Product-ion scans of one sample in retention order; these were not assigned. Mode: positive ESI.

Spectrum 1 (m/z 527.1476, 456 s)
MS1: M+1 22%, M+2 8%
86.0999 → 3
104.1105 → 10
146.9871 → 7
184.0788 → 72
206.0638 → 100

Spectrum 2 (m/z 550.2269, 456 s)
104.1091 → 33
112.0202 → 3
146.9871 → 8
177.0409 → 12
184.0788 → 26
193.0656 → 3
198.0989 → 5
206.0638 → 70
231.0562 → 5
271.0274 → 5
318.0712 → 7
367.1524 → 100
421.0966 → 12
475.1151 → 10

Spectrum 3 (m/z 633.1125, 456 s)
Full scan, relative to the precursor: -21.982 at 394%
86.0934 → 15
104.1105 → 7
177.0465 → 15
184.0788 → 100
206.0779 → 7
212.1809 → 7
225.9662 → 7
226.9538 → 7
231.0520 → 7
245.0536 → 7
286.0227 → 22
367.1578 → 40
421.1081 → 22
572.1371 → 37

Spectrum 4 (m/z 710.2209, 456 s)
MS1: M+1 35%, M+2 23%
104.1119 → 15
184.0807 → 3
206.0618 → 24
364.3786 → 2
367.1578 → 2
387.9449 → 2
389.1361 → 100
411.1089 → 2
450.0507 → 2
469.4649 → 2
550.1461 → 2
710.2125 → 2

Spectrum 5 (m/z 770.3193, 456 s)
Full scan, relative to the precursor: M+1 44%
125.0013 → 5
180.1039 → 2
184.0788 → 100
187.2076 → 5
206.0577 → 5
227.1126 → 2
261.1268 → 5
363.1644 → 9
389.1416 → 11
449.1061 → 11
488.7639 → 5
632.8372 → 5
710.4672 → 5
734.1561 → 7

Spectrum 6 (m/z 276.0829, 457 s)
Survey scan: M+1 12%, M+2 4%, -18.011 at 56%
84.0480 → 100
85.0274 → 40
95.0175 → 20
100.0498 → 20
102.0587 → 20
118.9240 → 20
127.0586 → 20
129.0258 → 20
130.0559 → 20
136.9369 → 60
138.0211 → 20
152.0478 → 20
156.0386 → 20
187.0692 → 20

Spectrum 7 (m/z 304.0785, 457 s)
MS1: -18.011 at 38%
56.0533 → 3
60.0826 → 4
84.0467 → 6
86.0973 → 37
125.0045 → 12
146.9905 → 18
166.0551 → 5
184.0807 → 100
194.0471 → 6
206.0638 → 11
212.0622 → 5
222.0517 → 3

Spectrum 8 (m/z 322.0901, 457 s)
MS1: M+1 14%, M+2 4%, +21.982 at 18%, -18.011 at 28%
56.0512 → 7
84.0467 → 61
85.0300 → 16
102.0573 → 16
130.0527 → 23
138.0228 → 8
156.0351 → 17
166.0551 → 18
176.0400 → 9
184.0673 → 9
194.0510 → 100
212.0622 → 99
222.0476 → 12
240.0589 → 12

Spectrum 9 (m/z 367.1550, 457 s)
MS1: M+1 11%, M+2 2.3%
86.0986 → 4
104.1105 → 16
184.0807 → 100

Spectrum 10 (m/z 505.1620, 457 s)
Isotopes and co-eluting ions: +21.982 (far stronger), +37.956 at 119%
86.0986 → 3
104.1091 → 8
125.0029 → 3
184.0807 → 100

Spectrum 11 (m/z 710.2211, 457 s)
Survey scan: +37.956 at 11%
104.1076 → 6
184.0826 → 11
206.0618 → 8
389.1333 → 100

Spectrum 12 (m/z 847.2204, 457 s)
169.9130 → 3
184.0788 → 100
199.1209 → 3
200.1475 → 3
204.0152 → 3
206.0598 → 6
367.1632 → 6
389.1305 → 18
439.2049 → 6
626.8694 → 6
710.3961 → 6
725.1516 → 9
749.1743 → 9
826.0575 → 6

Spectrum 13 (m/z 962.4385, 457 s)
184.0788 → 3
204.0955 → 2
207.0312 → 1
207.2618 → 1
213.0559 → 1
340.1730 → 2
367.1605 → 2
435.2290 → 6
528.2145 → 14
605.4232 → 2
620.0372 → 2
662.3546 → 2
800.3929 → 4
962.4425 → 100

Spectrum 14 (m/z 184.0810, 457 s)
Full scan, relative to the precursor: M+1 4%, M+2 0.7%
45.0351 → 12
56.0511 → 2
60.0825 → 11
71.0758 → 29
80.9765 → 3
86.0998 → 94
98.9869 → 53
104.1104 → 6
125.0043 → 100
166.0694 → 4
184.0804 → 3

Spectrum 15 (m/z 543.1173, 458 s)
45.0342 → 3
56.0511 → 4
60.0825 → 12
71.0758 → 32
80.9778 → 4
86.0998 → 100
98.9883 → 60
104.1089 → 7
125.0043 → 94
166.0676 → 3
184.0824 → 5
222.0368 → 9

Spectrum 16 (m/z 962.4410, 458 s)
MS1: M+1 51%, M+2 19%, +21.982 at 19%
138.0573 → 1
168.0694 → 3
184.0824 → 3
204.0932 → 2
231.1436 → 1
276.1363 → 1
315.1750 → 1
339.1676 → 1
366.1482 → 1
367.1547 → 2
435.2138 → 3
528.2106 → 7
800.3840 → 4
962.4413 → 100

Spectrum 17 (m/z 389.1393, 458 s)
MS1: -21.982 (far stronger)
84.0825 → 6
86.0984 → 11
104.1088 → 30
122.0754 → 6
128.0774 → 7
129.0590 → 2
146.9850 → 31
152.0578 → 22
170.0683 → 2
206.0612 → 100
225.1298 → 10
255.1382 → 3
268.0457 → 5
273.1594 → 4

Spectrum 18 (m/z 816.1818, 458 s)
70.0663 → 5
86.0957 → 5
104.1088 → 10
146.9867 → 7
152.0561 → 5
184.0764 → 14
186.0839 → 5
206.0592 → 16
367.1515 → 100
389.1378 → 17
428.0424 → 10
469.1075 → 23
755.2083 → 7
816.1729 → 36

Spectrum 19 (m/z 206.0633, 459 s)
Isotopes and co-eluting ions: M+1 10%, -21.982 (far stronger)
56.0521 → 5
71.0733 → 46
82.9997 → 4
86.0997 → 100
104.1117 → 6
146.9884 → 22

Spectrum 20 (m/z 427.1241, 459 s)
72.0839 → 3
86.0984 → 13
104.1102 → 4
184.9717 → 2
244.0508 → 100
350.0327 → 23
368.0433 → 17
409.1128 → 9
427.1212 → 5

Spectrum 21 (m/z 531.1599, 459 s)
86.0984 → 3
184.0802 → 100

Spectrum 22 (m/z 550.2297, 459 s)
104.1088 → 31
177.0367 → 3
184.0783 → 28
367.1568 → 100
421.1041 → 4

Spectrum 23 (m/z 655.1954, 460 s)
104.1075 → 13
184.0823 → 44
206.0635 → 21
211.0317 → 8
231.0538 → 13
241.0896 → 15
308.0106 → 45
355.0890 → 13
367.1546 → 10
376.0866 → 13
451.1180 → 27
526.1518 → 51
580.1613 → 51
655.1935 → 100

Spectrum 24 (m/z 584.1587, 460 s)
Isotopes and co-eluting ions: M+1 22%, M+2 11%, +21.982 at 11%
177.0388 → 10
204.0390 → 9
211.0255 → 29
231.0516 → 33
235.0270 → 25
277.0594 → 21
279.0749 → 9
305.0384 → 80
355.0890 → 17
380.0735 → 62
434.0798 → 17
455.1087 → 100
509.1196 → 90
584.1592 → 73

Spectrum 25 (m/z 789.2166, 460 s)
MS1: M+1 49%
184.0823 → 35
206.0594 → 54
211.0255 → 8
305.0408 → 6
334.0751 → 6
367.1573 → 8
380.0763 → 10
455.1087 → 15
509.1133 → 13
584.1490 → 8
606.1487 → 8
660.1672 → 6
772.3723 → 8
789.2109 → 100

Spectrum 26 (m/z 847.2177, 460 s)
63.9354 → 3
70.0652 → 3
104.1089 → 4
115.0569 → 3
180.0961 → 4
184.0785 → 100
200.2009 → 3
285.7419 → 3
367.1546 → 4
407.0238 → 3
415.8235 → 3
725.1656 → 12
829.0439 → 4
841.8027 → 4

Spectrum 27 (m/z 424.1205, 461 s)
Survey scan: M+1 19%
130.0541 → 6
156.0155 → 14
162.0284 → 7
174.0280 → 8
192.0395 → 83
214.0228 → 33
231.0452 → 6
232.0374 → 9
241.0372 → 11
259.0480 → 100
260.0306 → 19
277.0641 → 16
295.0746 → 14
349.0844 → 12

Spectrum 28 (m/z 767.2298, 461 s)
70.0675 → 3
86.0997 → 3
184.0823 → 100
192.0375 → 8
214.0331 → 6
232.0417 → 3
259.0480 → 10
260.0374 → 3
527.7067 → 3
578.2841 → 3
578.4632 → 3
620.6033 → 3
669.1162 → 3
675.3141 → 3

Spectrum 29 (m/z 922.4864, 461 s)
184.0804 → 28
190.1783 → 7
190.7912 → 7
203.1025 → 7
205.1828 → 7
285.2313 → 7
302.8308 → 7
312.3420 → 7
316.8012 → 7
367.1653 → 14
624.6992 → 14
716.9651 → 14
767.3380 → 14
922.4958 → 100

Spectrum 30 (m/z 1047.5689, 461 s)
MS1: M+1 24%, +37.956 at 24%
184.0804 → 3
198.1006 → 2
211.0704 → 2
367.1733 → 2
477.3409 → 2
588.8150 → 2
664.1632 → 2
776.2554 → 2
782.3639 → 2
881.9025 → 2
915.3132 → 2
916.0063 → 2
922.5001 → 3
1047.5620 → 100

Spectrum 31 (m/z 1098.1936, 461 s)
86.0997 → 1
184.0766 → 2
253.7329 → 1
282.9786 → 1
367.1572 → 1
378.8689 → 1
540.3954 → 1
685.7186 → 1
736.7351 → 1
756.3875 → 1
827.2158 → 1
1047.5848 → 2
1095.1973 → 2
1098.1898 → 100

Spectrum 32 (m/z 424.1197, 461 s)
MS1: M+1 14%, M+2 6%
84.0465 → 8
130.0525 → 10
156.0173 → 17
162.0284 → 6
174.0317 → 14
192.0395 → 90
214.0228 → 51
232.0374 → 10
241.0372 → 17
259.0548 → 100
260.0374 → 19
277.0664 → 12
295.0722 → 16
349.0818 → 20

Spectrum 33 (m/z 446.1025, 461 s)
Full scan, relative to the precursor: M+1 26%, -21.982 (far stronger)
156.0155 → 12
162.0266 → 16
174.0280 → 20
192.0395 → 45
214.0270 → 34
241.0394 → 26
259.0526 → 77
260.0261 → 28
278.0849 → 41
279.0654 → 24
296.0943 → 16
317.0489 → 100
349.0844 → 16
401.0688 → 16

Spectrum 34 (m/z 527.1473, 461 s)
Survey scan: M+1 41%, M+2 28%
70.0675 → 3
72.0864 → 3
104.1118 → 7
122.0258 → 3
132.9792 → 3
146.9886 → 13
184.0880 → 3
184.9451 → 3
206.0614 → 100
222.0598 → 7
317.0564 → 7
401.0660 → 7
446.1083 → 7
446.9547 → 7

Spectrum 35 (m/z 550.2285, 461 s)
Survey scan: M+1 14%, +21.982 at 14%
104.1089 → 46
177.0369 → 5
184.0804 → 25
198.1025 → 2
206.0614 → 4
231.0516 → 2
243.0487 → 2
245.0664 → 3
287.1880 → 2
367.1545 → 100
421.1045 → 5
475.1235 → 2

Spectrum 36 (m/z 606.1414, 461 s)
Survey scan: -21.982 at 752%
104.1060 → 11
136.0664 → 4
140.0159 → 4
152.0579 → 8
184.0785 → 35
245.1038 → 8
333.0330 → 8
367.1545 → 53
377.0656 → 8
477.0953 → 21
506.1178 → 8
531.3481 → 8
588.1127 → 8
606.1382 → 100

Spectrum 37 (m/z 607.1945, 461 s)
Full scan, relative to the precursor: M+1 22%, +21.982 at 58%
184.0804 → 100

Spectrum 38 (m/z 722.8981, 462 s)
125.0027 → 4
131.8650 → 4
132.9598 → 4
133.0700 → 4
146.9835 → 4
152.9465 → 4
184.0804 → 61
185.0962 → 4
197.9641 → 9
207.1300 → 4
415.7231 → 9
498.2947 → 9
637.8379 → 9
722.9003 → 100

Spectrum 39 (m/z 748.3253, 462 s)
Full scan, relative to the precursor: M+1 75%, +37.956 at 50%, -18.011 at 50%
70.0652 → 19
86.0984 → 19
126.0592 → 38
168.0712 → 29
184.0804 → 29
204.0891 → 57
366.1561 → 77
384.1695 → 38
528.2072 → 100
546.2197 → 89
650.0881 → 29
722.8965 → 38
730.3177 → 29
731.3018 → 38

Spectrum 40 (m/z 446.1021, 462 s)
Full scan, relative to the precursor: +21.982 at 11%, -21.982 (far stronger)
151.0512 → 7
167.0471 → 7
172.9952 → 10
177.0651 → 7
251.0806 → 13
260.0332 → 13
278.0876 → 28
279.0634 → 31
296.0994 → 13
317.0542 → 68
330.0649 → 10
389.0887 → 10
401.0833 → 17
446.1057 → 100

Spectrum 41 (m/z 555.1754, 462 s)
104.1119 → 14
130.0526 → 14
184.0748 → 43
231.0518 → 43
279.0657 → 29
296.0970 → 29
297.0772 → 100
317.0642 → 29
351.0753 → 29
409.1022 → 58
426.1495 → 29
446.0968 → 72
537.1599 → 43
538.1571 → 29

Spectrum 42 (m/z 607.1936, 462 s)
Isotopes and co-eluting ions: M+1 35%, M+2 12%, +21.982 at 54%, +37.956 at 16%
184.0806 → 100

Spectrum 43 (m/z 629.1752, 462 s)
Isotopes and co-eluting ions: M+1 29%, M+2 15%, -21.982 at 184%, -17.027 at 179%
70.0664 → 2
104.1133 → 2
146.9836 → 2
177.0408 → 2
184.0767 → 45
206.0636 → 100
446.0998 → 2
462.8771 → 2

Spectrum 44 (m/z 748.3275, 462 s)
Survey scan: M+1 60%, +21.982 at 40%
70.0664 → 20
126.0594 → 20
138.0640 → 20
168.0677 → 20
184.0844 → 67
185.0944 → 29
204.0954 → 69
206.0616 → 39
266.0550 → 20
366.1538 → 39
384.1672 → 49
528.2045 → 100
546.2301 → 55
731.3177 → 39

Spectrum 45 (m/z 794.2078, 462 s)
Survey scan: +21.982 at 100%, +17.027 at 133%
86.0998 → 7
104.1061 → 7
136.0829 → 4
141.1091 → 4
173.1153 → 4
184.0786 → 24
202.9866 → 4
212.1705 → 4
219.0420 → 4
273.9549 → 4
289.7375 → 4
356.4066 → 7
367.1522 → 100
448.2723 → 7

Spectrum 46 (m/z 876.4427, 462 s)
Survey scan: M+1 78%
72.0841 → 2
184.0786 → 3
204.1295 → 2
208.1326 → 1
211.1768 → 1
214.1259 → 1
367.1656 → 2
386.3104 → 2
794.4395 → 2
827.4753 → 2
858.4518 → 3
859.4156 → 7
873.7298 → 2
876.4487 → 100

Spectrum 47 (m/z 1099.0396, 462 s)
184.0844 → 18
267.9380 → 9
345.8129 → 18
367.1441 → 18
472.5543 → 18
488.5895 → 18
544.3070 → 18
643.8867 → 18
698.3483 → 18
727.3743 → 18
834.4920 → 18
858.4395 → 18
865.1685 → 18
876.4404 → 100

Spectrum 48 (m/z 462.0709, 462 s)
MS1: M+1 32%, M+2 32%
73.0514 → 40
80.0422 → 20
124.9997 → 20
147.0671 → 20
182.9991 → 20
184.0806 → 100
201.0152 → 20
304.0306 → 40
311.0546 → 40
312.0592 → 40
341.0287 → 100
346.0612 → 80
366.0274 → 40
429.1080 → 40

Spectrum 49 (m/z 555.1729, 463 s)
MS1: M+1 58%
65.0823 → 12
80.9336 → 12
177.0389 → 24
184.0825 → 24
231.0561 → 48
265.0382 → 24
297.0772 → 98
323.1010 → 24
351.0885 → 36
409.0994 → 36
426.1292 → 100
480.1304 → 24
537.1567 → 24
538.1473 → 24

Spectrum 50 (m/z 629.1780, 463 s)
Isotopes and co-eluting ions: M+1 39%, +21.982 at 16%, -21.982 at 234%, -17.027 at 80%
146.9836 → 5
184.0767 → 15
206.0636 → 100
629.1723 → 8

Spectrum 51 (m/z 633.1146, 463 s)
70.0664 → 5
146.9819 → 5
180.0510 → 5
184.0806 → 100
206.0556 → 7
286.0249 → 18
313.9215 → 5
350.7120 → 5
360.1628 → 5
475.2036 → 5
498.0505 → 5
502.2306 → 5
509.0947 → 7
574.0241 → 7

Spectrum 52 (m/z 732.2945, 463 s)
175.0958 → 25
178.0201 → 25
183.1702 → 25
184.0844 → 100
186.1398 → 25
194.1742 → 25
304.8275 → 50
327.1301 → 50
367.1495 → 50
388.1440 → 50
411.1258 → 50
456.1830 → 50
645.3103 → 50
690.2644 → 50

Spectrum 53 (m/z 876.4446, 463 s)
295.1546 → 1
314.2552 → 1
367.1548 → 1
575.6212 → 1
732.2910 → 1
804.4570 → 1
858.4395 → 3
859.4156 → 7
873.7382 → 1
876.4404 → 100

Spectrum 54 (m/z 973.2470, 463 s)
184.0806 → 18
353.3647 → 9
367.1602 → 13
374.1788 → 13
550.2281 → 28
627.3370 → 9
649.1467 → 26
666.1537 → 100
738.2548 → 9
749.9357 → 9
776.2014 → 9
875.1844 → 9
876.4446 → 42
973.2585 → 60

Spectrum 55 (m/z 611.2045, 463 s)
184.0804 → 100
356.0827 → 2

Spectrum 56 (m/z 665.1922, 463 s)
136.0631 → 73
137.0732 → 17
184.0746 → 12
232.0845 → 15
233.0919 → 19
355.0915 → 21
428.0515 → 100
429.0552 → 93
445.1025 → 12
484.1476 → 12
524.0713 → 35
525.0820 → 67
542.0890 → 12
543.0939 → 36

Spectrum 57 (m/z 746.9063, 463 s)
70.0628 → 16
72.0828 → 11
101.0756 → 11
104.1103 → 16
120.0868 → 11
136.0664 → 11
180.0923 → 16
184.0842 → 21
367.1491 → 16
612.3335 → 16
649.0851 → 36
730.1050 → 26
737.9104 → 16
746.9014 → 100

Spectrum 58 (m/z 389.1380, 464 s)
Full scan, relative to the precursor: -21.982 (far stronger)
84.0826 → 7
86.0984 → 7
104.1118 → 17
122.0770 → 10
128.0727 → 14
130.0621 → 7
146.9886 → 38
147.1232 → 7
152.0597 → 17
206.0654 → 100
225.1405 → 14
255.1452 → 7
268.0551 → 7
273.1526 → 10

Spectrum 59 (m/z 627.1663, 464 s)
70.0699 → 32
90.8636 → 32
122.0770 → 16
134.0347 → 16
146.9784 → 16
170.1033 → 16
177.0462 → 16
181.8941 → 16
184.0784 → 65
206.0634 → 100
223.0892 → 32
225.1236 → 16
229.7652 → 16
258.0515 → 16

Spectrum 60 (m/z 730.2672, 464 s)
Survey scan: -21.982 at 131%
64.9304 → 4
70.0663 → 4
84.0439 → 4
127.9217 → 4
184.0804 → 13
193.1902 → 4
206.0332 → 4
227.0360 → 4
306.2938 → 4
310.9526 → 4
367.1545 → 13
388.3041 → 4
389.1271 → 4
730.2645 → 100

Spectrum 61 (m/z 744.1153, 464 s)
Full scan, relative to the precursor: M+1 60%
70.0475 → 12
72.0661 → 12
130.0605 → 12
136.0631 → 36
232.0931 → 24
367.1464 → 24
508.0292 → 24
524.0938 → 36
588.3376 → 24
604.0536 → 48
622.0535 → 100
675.8292 → 24
730.2874 → 60
744.1232 → 36

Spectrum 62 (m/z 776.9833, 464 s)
63.0641 → 20
70.0699 → 20
131.8569 → 20
168.0675 → 20
184.0746 → 40
194.1995 → 20
236.9527 → 20
297.1617 → 20
340.2554 → 20
367.1572 → 40
368.1515 → 20
383.1950 → 20
428.0631 → 20
776.9877 → 100

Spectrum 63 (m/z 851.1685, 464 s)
52.0765 → 50
70.0651 → 50
115.0372 → 50
118.8701 → 50
123.9521 → 50
127.8581 → 50
184.0861 → 50
199.1205 → 50
212.0700 → 50
275.1445 → 50
367.1518 → 100
424.1294 → 100
428.0602 → 100
776.9877 → 100

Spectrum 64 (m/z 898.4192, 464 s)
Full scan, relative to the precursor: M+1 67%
70.0663 → 34
72.0816 → 23
136.0828 → 23
184.0746 → 45
242.1184 → 23
296.1450 → 23
304.1479 → 23
339.1804 → 23
355.2160 → 23
367.1599 → 23
373.1950 → 23
483.7241 → 23
554.2733 → 34
898.4185 → 100

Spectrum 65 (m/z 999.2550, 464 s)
70.0640 → 13
184.0823 → 19
248.1849 → 13
314.1478 → 13
348.0768 → 13
367.1518 → 25
475.2460 → 13
643.7790 → 13
645.8560 → 13
652.1788 → 13
818.6326 → 13
852.1871 → 13
898.6207 → 13
999.2482 → 100

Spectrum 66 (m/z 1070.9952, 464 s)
148.9082 → 50
182.0837 → 50
184.0784 → 100
204.0972 → 50
226.1242 → 50
339.8044 → 50
355.2133 → 50
367.1518 → 75
574.4714 → 50
753.4412 → 50
856.4222 → 50
900.4627 → 50
973.0734 → 50
999.1238 → 50

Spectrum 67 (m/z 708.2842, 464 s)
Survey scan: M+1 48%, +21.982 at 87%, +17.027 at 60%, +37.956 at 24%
70.0711 → 6
120.0822 → 8
126.0609 → 11
138.0622 → 6
168.0712 → 14
184.0804 → 8
186.0841 → 8
204.0952 → 100
222.1038 → 54
366.1508 → 23
384.1724 → 42
528.2170 → 15
546.2231 → 18
690.2603 → 11

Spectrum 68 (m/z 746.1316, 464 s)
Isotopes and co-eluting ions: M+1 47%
70.0699 → 12
72.0828 → 9
86.1050 → 6
91.0191 → 6
104.1118 → 6
136.0681 → 12
184.0823 → 9
204.0932 → 6
276.0872 → 6
302.0561 → 12
428.0603 → 9
594.0409 → 19
711.0995 → 9
729.1069 → 100

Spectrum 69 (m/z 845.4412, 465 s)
70.0664 → 100
72.0816 → 43
104.1089 → 21
126.0561 → 21
136.0779 → 43
159.1026 → 21
167.0906 → 21
184.0823 → 32
466.2816 → 32
577.6355 → 32
588.7947 → 32
590.3610 → 32
649.0674 → 32
726.4152 → 32

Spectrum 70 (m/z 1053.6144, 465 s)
184.0804 → 5
244.9455 → 2
633.3773 → 4
746.4409 → 6
747.4587 → 3
803.4841 → 3
1011.6145 → 4
1011.8648 → 4
1025.6086 → 4
1025.8743 → 4
1026.0992 → 9
1026.3694 → 3
1050.4026 → 3
1053.6207 → 100

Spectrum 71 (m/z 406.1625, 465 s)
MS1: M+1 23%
84.0453 → 23
102.0585 → 21
130.0525 → 57
148.0640 → 100
168.0694 → 5
184.0823 → 10
196.0685 → 5
214.0784 → 28
241.0940 → 5
242.0813 → 4
259.1024 → 5
260.0874 → 11
277.1086 → 17
297.1206 → 3

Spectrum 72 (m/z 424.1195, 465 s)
84.0453 → 6
156.0173 → 17
162.0249 → 16
174.0280 → 15
192.0356 → 70
206.0635 → 11
214.0229 → 58
232.0311 → 8
241.0395 → 18
259.0481 → 100
260.0307 → 30
277.0572 → 15
295.0699 → 16
349.0898 → 23

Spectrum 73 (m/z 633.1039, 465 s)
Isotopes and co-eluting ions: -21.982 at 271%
70.0640 → 6
72.0816 → 11
86.0972 → 6
184.0785 → 100
185.1651 → 9
192.0376 → 11
213.1644 → 9
214.0250 → 9
259.0368 → 11
286.0318 → 9
295.0699 → 9
349.0845 → 9
520.2531 → 9
619.3262 → 9

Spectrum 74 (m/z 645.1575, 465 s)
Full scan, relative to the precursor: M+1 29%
104.1147 → 5
179.0566 → 9
184.0804 → 16
209.0113 → 7
231.0538 → 13
267.0024 → 7
288.0748 → 7
387.0563 → 79
441.0677 → 24
498.0910 → 12
516.1071 → 100
570.1212 → 25
627.1571 → 21
645.1600 → 74

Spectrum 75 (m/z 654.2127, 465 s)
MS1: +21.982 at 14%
171.0798 → 11
355.0917 → 10
381.1072 → 7
421.1017 → 6
484.1385 → 5
487.1210 → 4
508.1213 → 5
525.1756 → 25
550.1519 → 8
562.1461 → 10
619.1724 → 5
636.2100 → 7
637.1923 → 15
654.2048 → 100

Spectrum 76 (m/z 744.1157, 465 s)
44.9314 → 9
70.0652 → 63
136.0697 → 21
184.0823 → 13
232.0974 → 13
374.1324 → 13
428.0574 → 21
490.0068 → 13
508.0168 → 46
524.0876 → 17
525.1820 → 13
604.0469 → 100
622.0643 → 83
654.2120 → 35

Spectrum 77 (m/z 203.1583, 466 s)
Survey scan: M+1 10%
46.0680 → 6
70.0675 → 100
71.0615 → 32
72.0816 → 6
86.0997 → 3
88.0880 → 8
104.1103 → 3
115.0915 → 2
116.0736 → 21
118.9207 → 4
148.9649 → 2
158.1326 → 8
162.9510 → 6

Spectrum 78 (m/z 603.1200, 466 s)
69.0350 → 5
70.0640 → 5
97.0307 → 100
123.0588 → 34
136.0631 → 33
232.0974 → 8
250.0993 → 8
348.0848 → 11
407.2506 → 8
408.2495 → 11
426.9967 → 14
428.0515 → 22
508.0198 → 11
524.0810 → 11

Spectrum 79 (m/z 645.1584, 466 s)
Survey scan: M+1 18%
179.0603 → 10
184.0804 → 7
231.0495 → 7
243.0005 → 7
267.0023 → 7
372.0529 → 7
387.0590 → 100
441.0705 → 23
498.0909 → 10
516.1102 → 76
547.0938 → 7
570.1277 → 21
627.1429 → 33
645.1491 → 75

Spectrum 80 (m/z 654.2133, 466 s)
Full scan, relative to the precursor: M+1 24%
171.0816 → 13
355.0863 → 10
381.1016 → 5
421.0988 → 5
484.1446 → 7
487.1022 → 5
508.1529 → 4
525.1658 → 36
534.1508 → 5
550.1419 → 9
562.1459 → 14
636.1992 → 5
637.1815 → 15
654.2190 → 100

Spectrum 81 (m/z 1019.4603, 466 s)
70.0663 → 10
184.0785 → 26
211.2522 → 10
266.1648 → 10
367.1411 → 16
399.1994 → 10
425.1430 → 10
464.7623 → 10
525.1658 → 26
637.1851 → 16
654.1974 → 50
857.4178 → 16
900.4628 → 21
1019.4607 → 100

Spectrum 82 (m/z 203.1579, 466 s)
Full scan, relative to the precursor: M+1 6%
46.0661 → 7
70.0675 → 100
71.0627 → 27
72.0852 → 3
88.0907 → 11
116.0782 → 12
158.1309 → 8

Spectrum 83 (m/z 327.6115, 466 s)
70.0663 → 8
74.0058 → 8
76.0422 → 5
84.0465 → 100
116.0736 → 8
130.0541 → 36
142.0404 → 10
158.1309 → 8
170.0410 → 10
171.0835 → 48
172.0813 → 8
177.0406 → 13
231.0516 → 8
245.0708 → 8

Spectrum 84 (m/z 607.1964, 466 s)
48.9220 → 12
83.0625 → 12
84.0465 → 36
104.1132 → 24
126.0545 → 12
130.0621 → 12
170.0373 → 12
171.0761 → 12
184.0766 → 100
215.0562 → 12
389.1244 → 24
394.2867 → 24
411.1282 → 24
509.0879 → 24

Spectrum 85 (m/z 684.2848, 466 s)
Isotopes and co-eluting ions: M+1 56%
70.0640 → 6
85.0312 → 19
97.0321 → 6
144.0844 → 6
145.0543 → 32
163.0623 → 36
221.0933 → 13
281.0693 → 13
289.0989 → 19
325.1248 → 100
426.1346 → 13
429.1076 → 32
487.1860 → 13
555.1769 → 19

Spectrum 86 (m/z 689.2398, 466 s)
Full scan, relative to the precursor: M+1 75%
104.1146 → 4
132.0894 → 4
144.9951 → 4
148.0298 → 4
173.9001 → 4
184.0823 → 17
208.2075 → 4
209.0824 → 4
241.7840 → 4
253.0126 → 4
325.1299 → 8
582.3094 → 8
591.0952 → 8
689.2414 → 100

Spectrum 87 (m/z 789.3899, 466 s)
70.0675 → 15
72.0816 → 10
136.0877 → 10
184.0842 → 15
198.1342 → 5
199.1166 → 5
201.1146 → 5
217.1304 → 5
367.1545 → 10
500.4774 → 10
616.8384 → 10
689.2488 → 10
689.3779 → 10
789.3925 → 100

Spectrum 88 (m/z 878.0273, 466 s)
70.0640 → 19
72.0828 → 46
86.0958 → 23
136.0763 → 19
184.0804 → 19
217.1449 → 19
633.3878 → 23
689.3890 → 27
717.9288 → 100
718.4147 → 38
746.4484 → 39
767.4744 → 23
817.4992 → 23
846.0200 → 33

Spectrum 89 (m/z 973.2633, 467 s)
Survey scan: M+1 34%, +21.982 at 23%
104.1118 → 10
184.0747 → 19
348.0822 → 10
367.1626 → 10
666.1640 → 46
803.4959 → 14
933.2967 → 14
933.5586 → 19
933.7948 → 14
956.2164 → 100
958.0817 → 19
958.3079 → 19
958.5864 → 19
958.8126 → 14

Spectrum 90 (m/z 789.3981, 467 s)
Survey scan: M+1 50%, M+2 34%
70.0640 → 67
72.0816 → 67
86.1010 → 67
86.9534 → 67
120.0806 → 67
136.0779 → 67
184.0822 → 100
226.1601 → 100
251.9563 → 67
256.1360 → 67
258.9077 → 67
311.1459 → 67
356.4301 → 67
367.1517 → 67

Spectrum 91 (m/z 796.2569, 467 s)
70.0651 → 7
72.0828 → 5
74.0614 → 3
84.0465 → 3
99.1337 → 3
152.1290 → 3
159.0919 → 3
184.0803 → 100
185.0866 → 3
247.1542 → 3
359.1762 → 3
367.1571 → 5
369.1526 → 3
796.2578 → 7

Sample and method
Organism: Homo sapiens
MS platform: ABI Sciex 6600 TripleTOF
Material: breast cancer cells
Genotype: YEATS4 knockdown
Strain: MCF-7
This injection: chromatography: Reversed phase; ACQUITY UPLC BEH Amide (100 x 2.1mm,1.7um); sample source: MCF-7 cell
Data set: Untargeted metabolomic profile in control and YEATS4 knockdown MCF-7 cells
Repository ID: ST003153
